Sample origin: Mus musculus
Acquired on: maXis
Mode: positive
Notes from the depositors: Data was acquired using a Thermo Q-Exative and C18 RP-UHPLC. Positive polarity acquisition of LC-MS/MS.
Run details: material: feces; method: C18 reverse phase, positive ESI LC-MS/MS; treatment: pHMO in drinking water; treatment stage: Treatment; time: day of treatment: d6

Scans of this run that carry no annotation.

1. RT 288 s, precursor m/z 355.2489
355.2448 100% / 353.2293 23% / 318.0952 11% / 311.1828 10% / 286.1844 10% / 252.1670 10% / 245.1546 19% / 234.9601 11% / 216.1137 10% / 214.1136 10% / 213.1639 14% / 212.1138 10% / 208.9871 11% / 197.1358 13% / 187.1149 10% / 187.0496 10% / 183.1254 10% / 183.0043 10% / 173.0976 10% / 171.1188 11% / 159.1198 21% / 154.1260 10% / 151.1151 18% / 147.1180 10% / 145.1029 14% / 144.0801 11% / 143.0868 17% / 136.0928 10% / 135.1189 12% / 133.0984 17% / 131.0860 16% / 119.0860 13% / 107.0855 11% / 106.0787 10% / 105.0690 15% / 81.0787 10%

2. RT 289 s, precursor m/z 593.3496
593.3508 100% / 591.3330 2% / 591.3193 3% / 522.3332 13% / 521.3294 39% / 472.2938 2% / 470.2641 5% / 448.0396 2% / 442.2223 2% / 431.2784 4% / 429.2365 2% / 397.1628 2% / 387.2143 2% / 371.2078 3% / 369.1944 2% / 355.2612 5% / 353.2462 2% / 351.1845 2% / 337.2603 2% / 305.1842 3% / 301.1081 2% / 288.1518 2% / 288.1248 2% / 287.1589 2% / 271.1297 2% / 265.0883 2% / 247.1070 2% / 241.0514 2% / 221.1607 2% / 200.1646 2% / 197.1150 3% / 195.1479 2% / 164.9160 2% / 146.0987 2% / 142.9410 2% / 105.0716 3%

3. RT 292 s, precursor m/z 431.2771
431.2751 100% / 429.2583 14% / 429.1814 9% / 400.2350 6% / 355.2591 11% / 353.2359 6% / 351.1819 8% / 349.0502 6% / 331.2223 6% / 306.2135 5% / 278.1997 7% / 255.2129 5% / 235.1381 7% / 227.1762 11% / 213.1311 6% / 209.1394 5% / 205.0741 7% / 199.1468 7% / 195.1395 5% / 187.1517 5% / 185.1025 5% / 169.0492 7% / 167.1085 6% / 147.1172 10% / 135.1195 8% / 129.0774 5% / 123.0821 8% / 115.0591 5% / 109.0703 8% / 107.0850 8% / 105.0706 8% / 97.1051 6% / 93.0713 6% / 92.0718 5% / 88.0237 5% / 86.0965 5%

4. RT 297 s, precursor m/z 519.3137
519.3135 100% / 517.3497 4% / 449.2989 7% / 448.2946 25% / 447.2933 93% / 328.2029 3% / 227.1546 3% / 215.1212 4% / 197.1269 3% / 188.0710 3%

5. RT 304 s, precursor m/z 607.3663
607.3661 100% / 605.4321 2% / 605.3641 3% / 587.4447 2% / 551.2412 2% / 537.3464 3% / 536.3496 10% / 535.3455 40% / 489.3375 2% / 487.3255 2% / 486.7508 2% / 469.2488 2% / 458.1106 2% / 448.8144 2% / 445.6865 2% / 419.8503 2% / 414.8996 2% / 392.0923 2% / 382.3830 2% / 356.1955 2% / 352.0990 2% / 334.0252 2% / 303.1844 2% / 263.1371 2% / 253.1172 2% / 223.1599 2% / 219.1345 2% / 195.1008 2% / 180.1035 2% / 145.1065 2% / 141.0704 2% / 123.0800 2% / 119.0944 2% / 97.1022 2% / 88.0425 2% / 84.0813 2%

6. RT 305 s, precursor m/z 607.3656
607.3661 100% / 605.4443 2% / 605.3570 2% / 604.2645 2% / 591.3955 1% / 550.3648 3% / 549.3599 2% / 537.3510 3% / 536.3480 9% / 535.4460 3% / 535.3444 31% / 489.2841 2% / 485.2652 3% / 483.7418 1% / 477.2992 2% / 466.2002 2% / 463.8381 2% / 453.2682 1% / 436.6628 2% / 413.2596 2% / 402.2100 2% / 385.2279 3% / 377.3754 1% / 376.1727 2% / 371.1310 2% / 354.2506 2% / 332.1681 1% / 313.1999 2% / 297.0745 1% / 283.1768 2% / 187.1094 1% / 165.1250 2% / 153.0911 3% / 149.1420 2% / 140.1509 2% / 119.0900 1%

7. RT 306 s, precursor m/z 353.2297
353.2302 100% / 351.2528 17% / 351.2115 52% / 337.1240 15% / 335.1904 31% / 319.1952 16% / 317.1816 75% / 312.0154 16% / 308.9364 16% / 283.9087 16% / 280.1695 17% / 277.1397 15% / 271.0216 17% / 260.1656 19% / 255.1462 17% / 229.0704 16% / 226.9602 15% / 226.1762 16% / 223.9335 16% / 220.1124 18% / 212.9225 16% / 201.0938 21% / 194.1199 16% / 189.1270 17% / 182.1082 16% / 181.1025 18% / 179.0335 43% / 158.9986 19% / 153.0591 17% / 149.1007 18% / 148.0466 23% / 147.1208 28% / 145.0993 21% / 133.1037 21% / 107.0822 34% / 98.0939 17%

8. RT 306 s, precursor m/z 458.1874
455.2520 5% / 371.2120 8% / 365.1731 4% / 365.1351 3% / 354.2036 15% / 353.2620 5% / 353.2013 50% / 353.1440 4% / 351.1641 4% / 336.1931 16% / 335.1894 100% / 333.1664 6% / 331.1363 5% / 318.1805 6% / 317.1789 37% / 280.9120 3% / 274.1476 4% / 251.1495 4% / 249.1172 4% / 225.1608 4% / 213.1720 5% / 212.0329 4% / 187.0060 3% / 170.1884 3% / 168.1734 5% / 149.1040 4% / 143.0891 5% / 142.1229 4% / 141.0773 3% / 130.0889 6% / 109.1015 3% / 106.0725 4% / 105.0899 4% / 96.0920 4% / 95.0813 4% / 79.0563 5%

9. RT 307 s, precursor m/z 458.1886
455.2640 4% / 381.1454 4% / 354.2005 14% / 353.3679 4% / 353.1994 47% / 351.1886 5% / 350.8872 4% / 338.1649 4% / 337.1796 4% / 336.1917 20% / 335.1888 100% / 334.1635 6% / 333.1528 8% / 318.1837 11% / 317.1786 45% / 299.1544 3% / 297.2560 4% / 276.1608 4% / 269.2179 7% / 268.2370 3% / 256.1187 4% / 190.0783 4% / 173.1355 5% / 173.0931 4% / 156.1402 8% / 152.1283 4% / 151.0745 6% / 145.1018 5% / 131.0862 4% / 128.0707 5% / 121.1051 4% / 118.0876 4% / 110.0686 3% / 105.0741 4% / 93.0855 4% / 84.9621 4%

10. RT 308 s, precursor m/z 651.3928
651.3916 100% / 649.3640 3% / 648.4210 2% / 625.3207 2% / 587.3211 2% / 582.6738 2% / 581.3787 2% / 580.3751 5% / 579.4987 2% / 579.4468 2% / 579.3713 24% / 578.8747 2% / 578.8030 2% / 567.2274 3% / 487.2282 2% / 453.2891 2% / 437.2402 2% / 388.6785 2% / 386.1742 2% / 381.2072 2% / 357.1749 2% / 332.6927 2% / 331.2040 2% / 324.2014 3% / 317.1755 2% / 303.1078 2% / 293.2095 2% / 279.1221 2% / 275.0981 2% / 272.0861 2% / 207.0830 2% / 170.0586 2% / 148.1167 2% / 123.1217 2% / 121.0788 2% / 98.0722 2%

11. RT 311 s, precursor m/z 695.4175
695.4179 100% / 648.3250 3% / 625.4110 3% / 624.4078 8% / 623.3962 16% / 615.8260 3% / 599.2423 3% / 593.1094 3% / 534.3189 4% / 498.2755 3% / 478.5482 3% / 456.2101 3% / 451.1881 3% / 393.3486 3% / 381.3104 3% / 361.2026 3% / 353.2017 5% / 351.1606 6% / 349.1616 4% / 337.2227 3% / 336.1884 3% / 335.1894 4% / 329.1451 3% / 325.1289 3% / 317.1784 4% / 313.1365 3% / 302.2191 3% / 301.2115 5% / 277.2191 3% / 215.1373 5% / 187.1415 5% / 186.1262 3% / 176.8156 3% / 144.0777 3% / 104.1099 3% / 91.0711 3%

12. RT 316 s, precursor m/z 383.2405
383.2409 100% / 381.2581 7% / 381.2056 7% / 375.3640 6% / 359.2488 7% / 353.1977 8% / 351.2232 6% / 350.3122 7% / 347.2760 6% / 336.2282 6% / 335.1904 9% / 325.2155 7% / 301.2147 7% / 250.9943 7% / 249.1709 7% / 247.1635 6% / 233.1528 7% / 230.9733 7% / 224.1238 7% / 217.9943 6% / 216.1198 6% / 206.1062 6% / 201.9492 6% / 199.1424 10% / 187.1140 7% / 169.0985 6% / 165.0924 6% / 164.0799 7% / 163.0774 8% / 151.1201 8% / 147.1147 6% / 121.0682 6% / 120.0858 10% / 109.1037 7% / 105.0717 7% / 87.0566 6%

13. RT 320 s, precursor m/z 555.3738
553.2911 13% / 523.3502 11% / 514.3657 9% / 512.3552 9% / 504.5767 8% / 495.5483 8% / 474.3349 9% / 461.2599 8% / 457.3195 8% / 456.3170 13% / 455.3113 50% / 454.2990 10% / 437.3084 9% / 410.4890 9% / 410.1790 8% / 356.2753 9% / 353.1985 11% / 342.7722 8% / 333.0664 8% / 324.2273 8% / 277.0919 18% / 244.7469 9% / 225.1590 9% / 213.1599 17% / 194.1198 8% / 185.1690 11% / 179.0883 8% / 149.0934 10% / 145.0656 8% / 132.0768 16% / 131.0709 100% / 117.0901 19% / 117.0723 8% / 103.0747 23% / 95.1007 8% / 92.0603 8%

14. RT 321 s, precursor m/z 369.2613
369.2595 100% / 351.1800 11% / 349.2030 8% / 318.8897 9% / 317.1313 9% / 303.9114 9% / 269.9361 10% / 269.1267 8% / 250.0939 9% / 246.0798 9% / 240.1194 8% / 232.1890 9% / 230.9306 14% / 229.0524 8% / 212.9572 10% / 211.9286 8% / 211.1537 8% / 197.0129 8% / 194.9118 9% / 193.9469 10% / 193.1064 9% / 187.1474 10% / 185.1361 8% / 183.1118 11% / 176.1237 8% / 173.1278 10% / 173.1001 8% / 165.9489 9% / 163.1210 9% / 162.0639 9% / 161.0456 11% / 145.1008 8% / 136.9917 8% / 135.0465 9% / 111.0809 9% / 103.0558 11%

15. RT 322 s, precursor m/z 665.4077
665.4065 100% / 650.3766 4% / 622.0408 4% / 616.3096 3% / 595.3886 5% / 594.3881 16% / 593.4473 3% / 593.3869 25% / 570.2667 5% / 569.2470 5% / 559.2238 4% / 526.7226 3% / 522.9110 4% / 487.2810 3% / 472.2755 4% / 471.2822 4% / 461.0251 3% / 453.2546 3% / 381.9473 3% / 379.1783 4% / 375.1824 3% / 372.7950 3% / 325.1898 3% / 323.1932 3% / 261.1477 3% / 242.1515 3% / 214.1213 3% / 185.1376 3% / 159.9023 3% / 137.0625 4% / 131.0885 3% / 129.0954 3% / 117.0960 3% / 116.0764 4% / 110.0917 3% / 84.0824 3%

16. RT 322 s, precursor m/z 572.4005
529.3218 12% / 527.2463 16% / 526.5766 12% / 514.3597 12% / 513.3551 27% / 505.3359 68% / 505.2766 13% / 502.3511 15% / 493.2895 12% / 489.2935 13% / 455.3151 19% / 417.9456 12% / 399.2214 13% / 398.8719 12% / 378.0696 12% / 366.0359 12% / 363.9925 14% / 354.9094 13% / 344.6555 14% / 342.8605 11% / 323.1068 13% / 317.1975 12% / 311.9065 12% / 308.1262 13% / 302.9037 13% / 273.1628 12% / 271.1032 21% / 203.1272 12% / 131.0690 100% / 130.9633 13% / 117.0890 21% / 110.9950 13% / 103.0756 14% / 99.0887 14% / 99.0432 12% / 65.9848 13%

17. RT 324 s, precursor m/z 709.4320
709.4356 100% / 707.4426 5% / 692.4194 4% / 645.1599 3% / 638.4163 4% / 637.4183 15% / 613.1793 4% / 587.3474 3% / 580.7128 3% / 549.0500 3% / 548.3050 3% / 524.5756 3% / 522.2151 3% / 505.8055 3% / 459.8219 3% / 443.9332 3% / 433.1759 3% / 382.1608 3% / 371.4181 3% / 370.1893 3% / 358.1599 3% / 323.0887 3% / 294.1656 3% / 292.1778 3% / 263.1077 3% / 231.0978 3% / 228.1025 3% / 213.1719 3% / 206.0772 3% / 205.1195 4% / 193.1116 3% / 159.0913 3% / 120.0815 3% / 116.0742 4% / 101.0735 4% / 99.0826 3%

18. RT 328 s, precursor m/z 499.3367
499.3383 100% / 497.3162 10% / 488.1894 7% / 477.2658 9% / 406.0381 8% / 361.1532 7% / 351.1549 10% / 349.1483 10% / 341.1690 7% / 335.1570 7% / 333.1504 10% / 313.2151 13% / 290.1593 9% / 283.1218 8% / 282.0490 7% / 281.0750 7% / 276.1607 7% / 255.0888 7% / 246.8504 8% / 240.1518 8% / 235.9236 7% / 227.1486 8% / 213.1544 8% / 194.0938 7% / 187.0684 7% / 184.1407 8% / 174.9646 7% / 161.1423 8% / 151.1148 10% / 151.0740 10% / 149.0964 10% / 135.0808 7% / 123.1217 8% / 117.0686 9% / 116.0720 7% / 105.0736 7%

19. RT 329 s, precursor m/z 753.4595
753.4597 100% / 750.3996 6% / 681.4368 7% / 667.4297 5% / 575.4453 6% / 568.3286 6% / 541.2577 6% / 528.0141 5% / 519.9188 6% / 441.2480 5% / 417.9331 7% / 353.1944 7% / 336.1789 5% / 330.1013 5% / 316.1653 5% / 302.1269 6% / 298.2094 6% / 287.1525 5% / 265.1559 6% / 258.1444 6% / 231.0790 12% / 229.1360 6% / 227.1187 5% / 226.0833 6% / 223.1337 6% / 201.1231 7% / 186.1234 6% / 176.0708 6% / 169.1281 6% / 161.1313 10% / 158.9809 6% / 130.0865 6% / 129.1029 6% / 115.0867 6% / 112.1120 6% / 86.0964 6%

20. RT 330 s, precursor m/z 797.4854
797.4847 100% / 782.9348 10% / 675.4815 9% / 669.4079 9% / 660.1928 9% / 659.3656 10% / 613.1401 9% / 578.4634 11% / 574.4732 10% / 466.2214 9% / 413.2525 10% / 406.2306 9% / 405.1667 26% / 392.7258 9% / 371.1353 11% / 361.8753 10% / 360.9683 9% / 358.2720 9% / 349.1706 11% / 346.1887 12% / 342.2102 14% / 326.2050 9% / 323.2031 12% / 295.2338 12% / 292.1099 10% / 261.1566 9% / 254.1500 10% / 232.0769 11% / 229.1516 9% / 229.1275 10% / 211.0670 9% / 181.1238 17% / 149.0569 10% / 146.0650 10% / 129.1017 10% / 129.0660 9%

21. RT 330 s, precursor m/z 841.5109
841.5123 100% / 839.4987 13% / 825.3995 9% / 820.3454 10% / 769.4227 11% / 754.8831 9% / 688.2932 9% / 644.6450 10% / 549.9215 10% / 543.1131 9% / 475.6562 9% / 467.2492 12% / 456.2227 10% / 453.2415 16% / 453.2086 10% / 451.1951 17% / 447.3124 19% / 431.1840 9% / 429.2320 10% / 427.1990 9% / 426.9673 10% / 415.3177 10% / 409.1917 9% / 373.7166 9% / 365.2226 10% / 347.1769 9% / 337.2385 9% / 303.2289 9% / 242.1950 9% / 202.0957 9% / 187.1112 9% / 180.0979 9% / 166.0820 9% / 159.1289 9% / 115.0399 9% / 105.9967 9%

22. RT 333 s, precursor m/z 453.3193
453.3183 100% / 447.2532 8% / 439.2632 4% / 415.2763 8% / 414.2698 6% / 413.2662 24% / 411.2449 6% / 391.0340 4% / 369.1938 4% / 357.2812 5% / 351.2414 4% / 347.0995 4% / 333.1503 5% / 299.2682 4% / 299.2166 4% / 249.1518 4% / 245.1546 4% / 233.2263 4% / 230.9308 4% / 215.1067 4% / 195.1396 4% / 183.1215 5% / 181.1213 4% / 180.1407 5% / 173.1354 5% / 171.1139 4% / 144.0887 4% / 143.0844 5% / 140.0662 4% / 133.1013 4% / 131.0850 6% / 119.0919 5% / 109.1007 4% / 107.0883 7% / 97.9660 5% / 91.0560 4%

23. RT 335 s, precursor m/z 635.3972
635.3974 100% / 633.4046 2% / 565.3824 4% / 564.3760 5% / 563.3761 31% / 500.2528 3% / 497.3117 3% / 494.4382 2% / 490.3049 2% / 465.2626 3% / 463.3163 3% / 462.3142 3% / 445.2886 2% / 442.0883 3% / 419.1089 3% / 417.0643 2% / 384.0950 2% / 382.9426 3% / 377.0948 2% / 373.2826 2% / 356.2777 2% / 349.1765 3% / 320.0410 2% / 306.8643 3% / 278.9164 2% / 273.1891 2% / 263.1820 2% / 258.1558 2% / 257.1634 2% / 243.1726 2% / 217.1055 3% / 173.0949 2% / 165.0819 3% / 164.1025 2% / 133.1037 3% / 109.0994 4%

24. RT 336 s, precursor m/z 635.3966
635.3969 100% / 565.3846 3% / 564.3796 10% / 563.3768 31% / 553.2034 1% / 519.2663 1% / 505.3343 2% / 499.1211 1% / 447.2986 1% / 421.2068 1% / 371.2075 2% / 353.2015 2% / 325.2314 1% / 283.1251 1% / 279.2261 1% / 251.0913 1% / 243.2189 1% / 234.0707 1% / 229.1153 1% / 211.1507 1% / 205.0852 1% / 150.1267 1% / 149.1030 1% / 144.0942 1% / 135.1204 1% / 123.0813 1% / 120.0858 1%

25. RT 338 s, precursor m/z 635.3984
635.3981 100% / 565.3794 1% / 564.3787 8% / 563.3770 24% / 505.3339 1%

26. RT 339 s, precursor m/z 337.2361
337.2347 100% / 335.2182 22% / 335.1952 14% / 332.2365 9% / 323.2358 15% / 307.1562 10% / 307.1225 9% / 290.8951 9% / 271.0540 9% / 255.0925 9% / 253.2014 9% / 249.1143 14% / 247.1447 10% / 241.0880 9% / 232.1439 9% / 230.1220 10% / 218.0863 11% / 215.0514 9% / 212.9720 10% / 202.9560 11% / 201.0771 9% / 195.0342 9% / 191.1091 10% / 189.1382 9% / 187.0253 9% / 183.0905 11% / 176.1002 9% / 175.1557 9% / 173.1317 9% / 166.0522 10% / 143.0084 11% / 137.0337 11% / 135.0490 9% / 105.0697 9% / 95.0859 12% / 91.0561 9%

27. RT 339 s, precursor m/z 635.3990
635.3991 100% / 565.3839 2% / 564.3812 7% / 563.3773 30%

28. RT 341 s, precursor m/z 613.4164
586.2477 13% / 565.7455 14% / 563.8463 14% / 535.0049 13% / 529.2452 13% / 507.1669 13% / 475.0852 18% / 439.1722 13% / 389.2065 13% / 358.0555 14% / 355.2084 13% / 351.2061 13% / 312.0968 13% / 311.1878 14% / 309.2585 14% / 281.1718 13% / 277.2130 19% / 255.1721 19% / 249.7519 13% / 231.1335 14% / 225.1284 13% / 218.1675 16% / 201.0941 13% / 175.1324 23% / 167.1062 13% / 132.0782 23% / 131.0715 100% / 130.0801 14% / 120.0859 14% / 117.0928 22% / 116.0745 13% / 109.1038 15% / 103.0763 26% / 99.0830 15% / 85.0833 15% / 81.0718 14%

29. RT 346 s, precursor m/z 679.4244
679.4230 100% / 677.4260 3% / 638.3262 2% / 622.3055 2% / 621.4150 9% / 618.2456 2% / 607.4041 5% / 575.3408 2% / 546.3333 2% / 544.3231 2% / 536.7939 2% / 536.3749 2% / 533.8089 2% / 525.2863 2% / 497.4618 2% / 452.4431 2% / 447.2425 3% / 429.7405 2% / 420.4732 2% / 411.2506 3% / 389.2391 2% / 370.2167 2% / 367.1790 2% / 361.0892 2% / 347.2104 2% / 337.2325 2% / 337.1239 2% / 328.1360 3% / 327.1609 3% / 315.2296 2% / 274.1362 2% / 191.1418 2% / 177.1699 2% / 159.1239 3% / 133.1105 2% / 124.0788 2%

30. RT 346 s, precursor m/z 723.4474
723.4485 100% / 697.7972 9% / 652.4241 11% / 595.1688 10% / 568.3621 9% / 541.9788 11% / 540.9241 9% / 530.9925 10% / 524.9128 9% / 497.7346 11% / 493.2938 11% / 481.2643 9% / 477.3270 12% / 450.6731 10% / 445.2286 10% / 436.7333 11% / 413.2749 9% / 351.1964 9% / 347.1437 10% / 338.1101 9% / 337.2375 27% / 336.2161 11% / 335.2178 29% / 333.2123 18% / 315.1237 9% / 277.2109 19% / 199.1460 15% / 188.1304 9% / 184.0707 9% / 169.1267 9% / 161.1415 9% / 153.0738 9% / 151.1174 10% / 127.0078 9% / 110.0720 11% / 103.0558 9%

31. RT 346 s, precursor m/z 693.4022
693.4048 100% / 649.1043 10% / 638.0400 12% / 627.1351 10% / 621.3817 20% / 570.9528 13% / 556.4583 12% / 544.0724 11% / 537.0795 10% / 536.7985 10% / 532.2776 13% / 529.2852 13% / 469.0028 12% / 435.2556 10% / 421.2644 12% / 417.2103 11% / 397.6579 10% / 360.1719 11% / 353.0691 10% / 345.2055 13% / 340.1969 11% / 337.1129 12% / 335.1991 11% / 314.1751 12% / 307.1882 12% / 305.2158 11% / 302.1824 11% / 293.2102 12% / 264.1729 10% / 232.1133 11% / 231.0998 11% / 229.1215 20% / 215.1152 10% / 178.0893 11% / 143.0819 10% / 116.0935 13%

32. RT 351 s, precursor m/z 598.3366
356.2678 13% / 355.2617 34% / 337.2494 3% / 213.1648 4% / 209.0641 12% / 208.0613 68% / 191.0535 4% / 190.0500 49% / 163.0584 12% / 162.0555 100%

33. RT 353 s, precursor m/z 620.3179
620.3178 52% / 558.0214 3% / 540.0031 9% / 477.9900 6% / 431.2801 4% / 414.2706 5% / 413.2648 22% / 393.9672 4% / 355.2634 3% / 351.9610 4% / 231.0463 12% / 230.0430 100% / 208.0597 4%

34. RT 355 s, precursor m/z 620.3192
620.3181 57% / 558.0134 16% / 541.0089 6% / 540.0031 28% / 519.8873 5% / 477.9886 18% / 475.9926 9% / 455.9819 9% / 449.2855 6% / 433.9837 5% / 432.2770 6% / 431.2878 13% / 420.3263 6% / 415.9728 11% / 413.2635 32% / 393.9703 8% / 391.0807 6% / 379.2439 6% / 376.9555 6% / 373.9694 7% / 362.6999 5% / 334.8572 5% / 331.9574 7% / 311.9485 6% / 295.2235 6% / 288.9868 5% / 277.2123 6% / 241.9835 6% / 231.0463 25% / 230.0435 100% / 221.1279 6% / 216.8476 6% / 209.0961 6% / 146.0601 5% / 114.0909 6% / 84.0465 8%

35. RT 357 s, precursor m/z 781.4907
781.4928 100% / 778.4989 2% / 763.8837 2% / 731.3765 2% / 711.4830 2% / 709.4724 6% / 694.6970 2% / 675.1096 3% / 660.8724 2% / 640.4373 2% / 634.7400 2% / 624.7129 2% / 612.6479 3% / 582.2277 2% / 575.6793 3% / 565.9995 3% / 530.7817 2% / 487.2063 2% / 482.0422 3% / 478.1003 2% / 471.7491 2% / 450.2637 3% / 441.1940 2% / 437.1935 2% / 413.7416 2% / 381.2210 3% / 337.1019 2% / 311.1099 2% / 303.2012 2% / 293.2083 2% / 280.1327 2% / 272.1648 2% / 197.0826 2% / 180.0765 2% / 169.0904 2% / 131.0704 2%

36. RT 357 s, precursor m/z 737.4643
737.4641 100% / 735.4223 5% / 692.3568 3% / 666.4539 5% / 666.4058 4% / 665.4413 17% / 663.0359 3% / 621.0315 3% / 590.8359 4% / 584.6045 4% / 582.9522 4% / 565.2383 3% / 517.2029 3% / 511.3018 3% / 507.7523 3% / 507.6851 4% / 472.0903 4% / 469.3214 3% / 425.1413 3% / 417.9780 4% / 416.1974 5% / 335.1702 3% / 333.1776 4% / 328.4061 3% / 295.2031 3% / 289.2228 3% / 284.0995 3% / 279.2284 3% / 279.1288 4% / 267.1279 3% / 263.1690 4% / 256.0264 3% / 179.1121 3% / 137.0967 4% / 129.1037 6% / 84.0835 4%

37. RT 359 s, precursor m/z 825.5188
825.5188 100% / 822.4363 3% / 787.8988 3% / 783.2797 3% / 760.8976 3% / 754.4930 5% / 753.5057 6% / 718.9606 4% / 707.3714 4% / 664.8953 3% / 653.2643 3% / 625.3887 3% / 623.0544 4% / 609.3702 3% / 592.0494 3% / 589.8168 3% / 586.8080 3% / 545.3299 3% / 515.0576 4% / 476.8318 3% / 460.9352 3% / 412.6950 3% / 378.8647 4% / 362.2687 3% / 315.1695 4% / 276.0584 3% / 272.0795 3% / 229.1215 3% / 223.1190 3% / 213.0674 3% / 195.0838 3% / 188.0731 4% / 129.1073 7% / 120.0788 3% / 118.9858 3% / 91.0540 3%

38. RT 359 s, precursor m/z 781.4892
781.4905 100% / 710.4702 4% / 709.4736 7% / 698.4694 3% / 633.3434 3% / 614.4600 3% / 612.9874 4% / 607.4334 3% / 589.7250 3% / 562.3306 3% / 554.0971 3% / 540.1660 4% / 510.3762 3% / 506.5077 3% / 447.2190 3% / 416.1673 3% / 410.2553 3% / 374.1971 3% / 340.1821 3% / 336.1754 3% / 332.6818 3% / 318.1020 3% / 315.1624 3% / 311.1555 3% / 246.1639 3% / 237.1038 3% / 228.0995 3% / 226.0834 3% / 170.1675 3% / 169.1292 3% / 159.0988 3% / 135.0002 3% / 120.0838 3% / 110.0733 3% / 107.0821 3% / 87.1010 3%

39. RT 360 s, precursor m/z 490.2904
490.2895 100% / 488.3403 10% / 469.8170 11% / 454.7850 22% / 454.2845 29% / 439.8340 10% / 420.1717 11% / 419.1984 11% / 397.3567 11% / 392.8520 12% / 389.2824 10% / 371.7862 12% / 363.2079 11% / 348.2299 10% / 336.8685 10% / 332.9176 11% / 320.1477 11% / 315.9041 10% / 313.2004 13% / 311.2082 12% / 309.9820 13% / 306.1230 10% / 289.9057 12% / 271.7912 12% / 267.8856 12% / 266.1671 10% / 242.0610 10% / 235.1672 20% / 221.1458 10% / 202.0562 10% / 174.0902 10% / 160.0607 10% / 131.0715 11% / 111.0809 10% / 109.0994 20% / 81.0734 11%

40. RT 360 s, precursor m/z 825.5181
825.5175 100% / 823.5350 10% / 754.4840 5% / 747.8919 5% / 704.4245 5% / 683.3008 5% / 642.9656 5% / 611.0697 5% / 598.6902 5% / 598.4714 5% / 579.1094 6% / 577.2021 7% / 522.8608 5% / 521.3936 5% / 519.7833 6% / 468.8393 5% / 457.1873 6% / 449.9012 7% / 442.2429 5% / 438.7007 5% / 399.2333 5% / 368.1651 5% / 359.1314 5% / 335.2229 6% / 330.1775 5% / 314.1646 5% / 306.1613 6% / 283.1990 5% / 261.1509 5% / 249.1266 6% / 226.1163 5% / 187.0767 9% / 165.1023 5% / 129.1009 12% / 85.0868 6% / 84.0793 6%
